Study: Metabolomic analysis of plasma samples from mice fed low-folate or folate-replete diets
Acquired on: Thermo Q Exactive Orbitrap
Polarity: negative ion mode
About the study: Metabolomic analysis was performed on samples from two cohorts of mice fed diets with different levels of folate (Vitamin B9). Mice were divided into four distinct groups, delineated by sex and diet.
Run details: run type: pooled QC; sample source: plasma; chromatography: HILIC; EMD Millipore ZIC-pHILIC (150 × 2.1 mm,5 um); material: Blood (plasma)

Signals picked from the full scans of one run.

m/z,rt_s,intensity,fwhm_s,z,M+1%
559.476,96,1.6e5,10,1,48
339.201,97,1.6e5,15,-,-
866.562,98,2.0e6,15,1,57
894.593,98,6.8e5,17,1,52
697.486,98,2.2e5,21,-,-
698.490,98,1.7e5,17,-,-
818.561,99,5.5e6,19,1,46
846.594,99,3.0e6,22,1,52
842.563,99,2.6e6,17,1,49
844.577,99,1.6e6,17,1,55
870.593,99,1.5e6,17,1,46
309.281,99,6.8e5,15,1,22
311.169,99,5.0e5,14,1,16
325.185,99,4.2e5,15,1,20
307.265,99,3.9e5,15,1,24
90.954,99,2.7e5,17,-,-
840.547,99,2.3e5,12,1,50
816.545,99,2.2e5,15,1,46
331.265,99,1.9e5,14,1,27
699.500,99,1.9e5,24,-,-
766.546,99,1.7e5,15,1,49
893.581,99,1.5e5,17,-,-
283.265,101,6.3e6,17,1,20
327.234,101,3.9e6,15,1,25
305.249,101,8.9e5,14,1,23
671.468,101,1.8e5,20,1,43
255.247,101,1.7e5,7,-,-
756.561,101,1.6e5,14,1,50
374.246,102,2.1e6,15,1,24
298.944,102,1.2e6,7,-,-
329.249,102,5.0e5,14,1,22
265.148,102,4.3e5,13,1,15
279.234,103,2.8e7,14,1,19
281.249,103,2.4e7,15,1,21
303.234,103,3.8e6,14,1,19
301.218,103,6.1e5,13,1,22
123.902,103,4.0e5,45,-,-
89.025,103,3.4e5,156,-,-
269.249,103,3.1e5,14,-,-
297.154,103,2.2e5,14,-,-
873.611,103,2.1e5,26,1,39
447.135,103,1.5e5,12,-,-
283.111,103,1.4e5,10,-,-
255.233,104,3.4e7,15,1,18
253.218,104,1.1e7,14,1,18
277.218,104,4.0e6,13,1,18
344.155,104,5.6e5,10,1,19
267.233,104,3.4e5,14,1,20
369.981,104,1.9e5,9,-,-
297.048,104,1.7e5,24,-,-
248.081,104,1.5e5,14,-,-
280.265,105,3.4e5,20,1,19
241.218,105,3.3e5,15,1,20
763.567,105,2.7e5,21,1,44
251.202,105,1.9e5,14,-,-
227.202,106,4.1e6,12,1,17
94.981,106,3.8e6,57,-,-
225.187,106,7.7e5,10,1,16
223.171,106,3.6e5,12,1,17
269.213,106,2.8e5,14,1,18
237.186,106,2.4e5,12,-,-
291.070,106,2.3e5,8,1,19
221.155,106,1.7e5,12,-,-
295.229,106,1.7e5,15,-,-
584.359,108,2.2e6,23,-,-
237.150,108,7.0e5,9,1,16
223.029,108,5.2e5,15,-,-
271.228,108,3.8e5,15,-,-
297.244,108,3.6e5,16,1,19
241.182,108,2.6e5,10,1,17
291.125,108,2.4e5,14,-,-
299.260,108,2.3e5,14,-,-
239.166,108,2.0e5,13,-,-
586.365,108,1.7e5,21,-,-
125.900,108,1.6e5,10,-,-
239.060,109,5.2e5,12,-,-
313.239,109,1.5e5,14,-,-
199.171,110,8.0e5,12,1,14
437.268,110,5.4e5,21,1,24
524.279,110,2.8e5,20,1,29
299.027,110,2.6e5,12,1,25
197.155,110,1.7e5,9,-,-
585.362,111,6.5e5,23,-,-
628.329,111,6.2e5,20,1,34
606.344,111,2.9e5,21,1,35
500.279,111,2.7e5,20,-,-
480.311,111,2.1e5,22,1,26
185.155,111,2.1e5,13,-,-
434.240,111,1.6e5,21,-,-
604.327,112,1.0e6,21,1,34
476.279,112,2.5e5,20,-,-
459.253,112,2.1e5,22,-,-
619.293,112,1.8e5,19,1,45
580.328,113,2.8e6,20,1,30
582.344,113,1.4e6,22,1,33
457.237,113,2.1e5,20,-,-
436.256,113,1.7e5,21,-,-
253.145,113,1.5e5,13,-,-
157.124,114,2.5e6,5,1,10
452.279,114,2.6e5,20,1,26
556.328,116,4.9e6,21,1,29
230.997,116,3.4e6,9,1,9
165.041,116,2.2e6,9,1,5
171.139,116,1.3e6,13,1,12
151.040,116,4.2e5,11,1,8
149.010,116,3.7e5,9,-,-
169.124,116,2.4e5,12,-,-
166.041,116,2.3e5,9,-,-
409.237,117,1.3e6,20,1,22
433.237,117,6.8e5,21,-,-
435.253,117,6.5e5,21,-,-
494.326,117,2.3e5,20,1,32
498.290,118,2.7e5,13,1,26
114.936,118,1.9e5,13,-,-
321.045,119,6.0e5,13,1,18
165.092,119,5.1e5,11,1,12
221.082,120,1.9e5,8,-,-
143.108,122,1.7e6,13,1,9
245.049,122,2.4e5,12,1,12
307.065,123,1.9e5,13,1,17
200.130,124,1.6e5,9,-,-
242.177,125,2.9e6,8,1,15
198.114,125,2.4e5,7,1,11
114.936,125,2.1e5,18,-,-
225.008,126,2.8e5,8,-,-
302.027,127,2.9e5,8,1,12
250.055,127,2.0e5,8,1,14
129.092,129,1.6e6,7,1,6
514.285,129,8.3e5,10,1,28
187.008,129,2.2e5,12,-,-
391.286,129,1.5e5,12,1,26
171.103,130,4.5e5,8,1,9
153.020,130,2.1e5,12,-,-
228.161,131,3.2e5,6,-,-
281.176,131,1.6e5,6,-,-
283.192,131,1.5e5,6,-,-
129.056,132,1.7e6,16,1,6
115.077,132,1.6e6,8,1,6
300.182,132,6.7e5,5,-,-
407.281,132,4.5e5,6,1,25
309.102,132,4.3e5,5,1,11
172.098,132,4.0e5,5,-,-
214.145,132,3.0e5,5,-,-
257.176,132,2.3e5,5,-,-
474.148,132,2.0e5,6,1,25
443.157,132,1.6e5,5,-,-
242.141,132,1.6e5,6,-,-
241.145,132,1.4e5,6,-,-
216.088,133,7.1e5,8,1,8
170.046,133,2.9e5,8,-,-
128.036,133,2.6e5,17,-,-
172.958,135,1.0e6,13,-,-
206.083,135,2.0e5,17,-,-
139.007,137,5.5e5,186,-,-
194.906,137,5.1e5,49,-,-
272.884,137,1.7e5,52,-,-
172.958,138,1.1e6,8,-,-
172.992,148,5.3e6,14,1,7
192.067,156,3.3e5,30,-,-
94.981,161,3.7e6,43,-,-
202.073,161,1.4e5,30,-,-
114.936,164,1.8e5,24,-,-
115.040,168,3.5e5,21,1,6
188.987,173,5.3e5,11,1,7
121.030,183,6.0e5,34,-,-
172.958,190,9.5e5,29,-,-
94.981,191,3.4e6,7,-,-
186.114,194,6.6e5,27,-,-
117.056,194,1.7e5,22,-,-
94.981,200,3.6e6,11,-,-
202.052,205,4.1e5,16,1,13
124.992,206,2.6e5,12,-,-
172.958,209,8.6e5,6,-,-
183.067,212,1.1e6,13,1,9
139.077,212,1.7e5,13,1,9
94.981,213,3.6e6,16,-,-
172.958,223,8.6e5,16,-,-
94.981,228,3.7e6,8,-,-
279.996,234,2.7e5,14,1,10
198.955,236,2.0e5,408,-,-
172.958,237,8.2e5,13,-,-
204.067,240,3.7e5,17,1,11
94.981,241,3.9e6,16,-,-
79.957,242,1.6e5,17,-,-
463.946,242,1.6e5,17,1,31
212.003,243,1.4e7,17,1,9
114.937,244,1.9e5,260,-,-
179.035,247,2.7e5,17,1,10
143.108,248,3.7e5,8,-,-
172.098,249,2.5e5,28,-,-
131.072,250,1.6e5,24,-,-
172.958,257,9.0e5,23,-,-
103.040,257,3.6e5,18,-,-
146.909,257,1.6e5,11,-,-
94.981,258,3.9e6,21,-,-
87.009,260,4.7e5,6,-,-
87.009,264,5.8e5,13,1,3
298.914,270,1.6e5,374,-,-
172.958,276,9.0e5,10,-,-
94.981,277,3.9e6,30,-,-
128.036,277,5.0e5,25,1,6
218.104,277,2.9e5,27,1,11
348.043,277,1.8e5,23,1,13
143.108,283,4.5e5,47,-,-
166.018,292,2.7e5,5,-,-
164.072,300,2.1e6,19,1,10
174.099,301,9.0e5,19,-,-
166.018,302,6.9e5,17,1,4
338.038,302,4.2e5,23,1,13
181.051,304,3.4e5,19,1,11
348.065,304,1.8e5,23,-,-
94.981,307,3.8e6,8,-,-
139.007,308,5.6e5,8,-,-
196.029,308,1.5e5,19,-,-
172.958,313,1.2e6,35,-,-
94.981,316,3.8e6,4,-,-
103.040,318,3.6e5,19,-,-
172.958,320,1.3e6,7,-,-
170.997,323,5.4e5,209,-,-
396.866,325,1.9e5,105,-,-
474.844,325,1.9e5,65,1,31
89.025,328,9.5e5,6,-,-
139.007,329,5.9e5,22,-,-
90.028,334,4.0e5,5,-,-
137.105,336,4.2e5,7,-,-
89.025,337,2.2e7,5,-,-
89.025,340,3.3e7,5,1,4
269.980,341,5.3e5,15,-,-
336.899,341,4.5e5,233,1,26
348.954,341,4.0e5,14,1,17
143.108,341,3.9e5,59,-,-
366.964,341,2.3e5,15,1,22
87.009,341,1.4e5,21,-,-
130.088,342,3.4e6,18,1,6
270.976,342,1.9e6,15,-,-
137.105,342,5.5e5,13,-,-
288.987,342,5.4e5,15,-,-
304.053,342,3.0e5,19,1,10
271.975,342,2.2e5,15,1,22
287.990,342,1.5e5,14,-,-
89.025,343,3.5e7,11,1,4
192.999,343,1.7e5,14,-,-
187.042,344,4.6e6,12,1,6
186.046,344,1.1e6,12,1,8
193.072,344,1.4e5,17,-,-
89.027,346,2.8e5,12,-,-
166.055,348,4.1e6,396,-,-
172.958,348,1.7e6,38,-,-
94.981,349,4.2e6,29,-,-
103.040,349,2.4e5,19,-,-
94.981,356,4.0e6,12,-,-
137.105,367,5.1e5,17,-,-
304.053,367,1.8e5,16,1,12
172.958,370,2.0e6,11,-,-
267.074,370,1.0e6,17,1,11
135.032,370,1.9e5,17,-,-
196.073,372,1.5e5,17,-,-
148.044,379,7.9e5,7,1,9
302.001,380,5.6e5,17,-,-
155.010,380,1.7e5,13,-,-
379.979,380,1.4e5,18,1,18
128.036,382,2.6e6,16,1,6
111.020,382,1.5e5,17,-,-
148.044,383,8.6e5,11,1,8
414.172,383,2.3e5,19,1,25
203.083,384,3.4e6,17,1,12
322.010,384,4.9e5,18,1,12
154.058,384,3.8e5,17,-,-
225.065,384,3.8e5,17,1,12
377.049,385,6.5e5,22,-,-
328.024,385,2.1e5,18,1,12
94.981,390,4.0e6,22,-,-
172.958,391,2.5e6,8,-,-
139.007,392,7.1e5,56,-,-
94.981,394,3.9e6,5,-,-
89.025,397,5.7e5,61,-,-
94.981,398,4.0e6,10,-,-
187.073,398,2.3e5,13,1,8
146.046,407,2.0e5,14,-,-
124.992,408,3.9e6,13,1,2
376.935,408,1.7e5,13,1,20
163.062,409,2.9e6,14,1,6
119.035,409,4.2e5,13,1,4
137.036,410,5.3e5,14,1,7
223.029,410,3.8e5,16,1,5
189.041,413,2.7e5,14,1,8
170.997,416,7.8e5,102,-,-
243.063,418,1.1e6,14,1,10
203.835,418,1.6e5,221,-,-
205.833,419,1.8e5,221,-,-
94.981,420,4.1e6,14,-,-
139.007,420,7.4e5,36,1,4
154.948,424,1.8e6,70,-,-
206.047,424,1.7e5,375,-,-
172.958,426,3.5e6,37,-,-
259.130,426,1.5e5,16,-,-
199.038,426,1.5e5,12,-,-
290.038,430,2.8e5,14,-,-
94.981,432,4.2e6,7,-,-
116.072,432,2.5e6,16,1,5
255.133,432,1.4e5,12,1,10
122.086,433,1.8e5,14,-,-
151.027,434,1.3e6,13,1,5
191.020,434,1.8e5,54,-,-
129.020,434,1.4e5,43,-,-
105.936,438,1.8e5,396,-,-
139.007,439,7.0e5,63,-,-
152.996,444,5.1e5,12,1,3
172.958,445,3.7e6,17,-,-
94.981,446,4.3e6,14,-,-
187.098,446,1.5e5,14,-,-
114.056,449,9.6e5,13,1,6
170.997,449,7.3e5,22,-,-
251.102,449,1.4e5,10,-,-
120.070,450,2.1e5,12,-,-
172.958,455,3.8e6,11,-,-
180.067,461,2.5e6,14,1,10
354.033,461,1.0e6,14,1,14
190.094,461,6.7e5,16,-,-
364.060,461,2.7e5,16,1,10
391.156,461,2.1e5,16,1,19
383.124,461,1.4e5,11,1,22
202.049,462,2.9e5,16,-,-
89.025,464,4.0e5,36,-,-
105.020,464,2.2e5,12,-,-
172.958,466,3.9e6,5,-,-
149.046,466,1.9e5,12,-,-
94.981,470,4.4e6,19,-,-
172.958,475,4.3e6,10,-,-
154.948,475,2.3e6,72,-,-
310.903,475,3.4e5,91,-,-
156.945,476,1.7e5,96,-,-
174.955,479,3.0e5,116,-,-
172.958,480,4.4e6,27,-,-
370.870,480,1.4e5,92,-,-
292.892,481,5.9e5,87,-,-
132.868,486,1.9e5,168,-,-
155.947,487,2.4e5,115,-,-
173.094,487,2.2e5,13,-,-
194.940,488,1.6e5,120,-,-
173.958,492,4.8e5,95,-,-
164.039,494,1.9e5,11,-,-
170.997,495,7.5e5,53,-,-
94.981,497,4.6e6,25,-,-
168.019,497,1.7e5,11,-,-
167.021,498,1.1e7,11,1,6
335.050,498,2.1e6,8,1,10
80.965,498,2.7e5,267,-,-
166.014,498,2.4e5,11,-,-
189.004,498,1.5e5,12,-,-
162.961,498,1.5e5,116,-,-
94.981,499,4.5e6,5,-,-
169.850,501,1.8e5,7,-,-
78.919,503,4.8e5,5,-,-
239.004,503,1.9e5,8,-,-
222.765,503,1.7e5,8,-,-
135.030,504,2.6e6,11,1,4
245.044,504,2.4e5,10,1,7
258.733,504,1.5e5,6,-,-
94.981,505,4.2e6,8,-,-
80.917,505,5.3e5,7,-,-
178.816,505,3.4e5,11,-,-
176.818,505,2.2e5,12,-,-
180.813,505,1.6e5,11,-,-
260.731,505,1.4e5,7,-,-
157.037,506,7.9e5,14,1,6
168.837,506,5.6e5,4,-,-
330.862,506,5.1e5,13,1,17
214.784,506,4.9e5,8,-,-
78.919,506,4.8e5,6,-,-
216.781,506,4.3e5,8,-,-
213.785,506,2.4e5,7,-,-
218.779,506,2.2e5,7,-,-
212.786,506,2.1e5,8,-,-
125.900,506,1.8e5,90,-,-
170.834,507,1.4e6,6,-,-
215.782,507,1.5e5,6,-,-
96.970,509,1.4e5,5,-,-
252.885,510,5.5e5,14,-,-
254.883,510,5.4e5,14,-,-
170.834,512,1.9e6,6,-,-
94.925,512,4.9e5,5,-,-
226.997,512,3.7e5,15,-,-
92.928,513,7.5e5,6,-,-
89.025,513,4.3e5,12,-,-
210.932,514,3.0e6,13,-,-
286.913,514,2.9e6,14,-,-
232.925,514,2.7e6,14,-,-
288.910,514,1.3e6,13,-,-
268.902,514,5.0e5,12,-,-
287.912,514,4.5e5,14,-,-
233.925,514,4.0e5,14,1,11
364.890,514,3.2e5,14,1,20
234.922,514,2.6e5,14,-,-
196.065,514,2.6e5,13,-,-
270.899,514,2.1e5,13,-,-
289.909,514,2.0e5,14,1,11
257.925,514,1.6e5,11,-,-
208.935,516,7.1e6,13,-,-
134.866,516,2.5e6,19,-,-
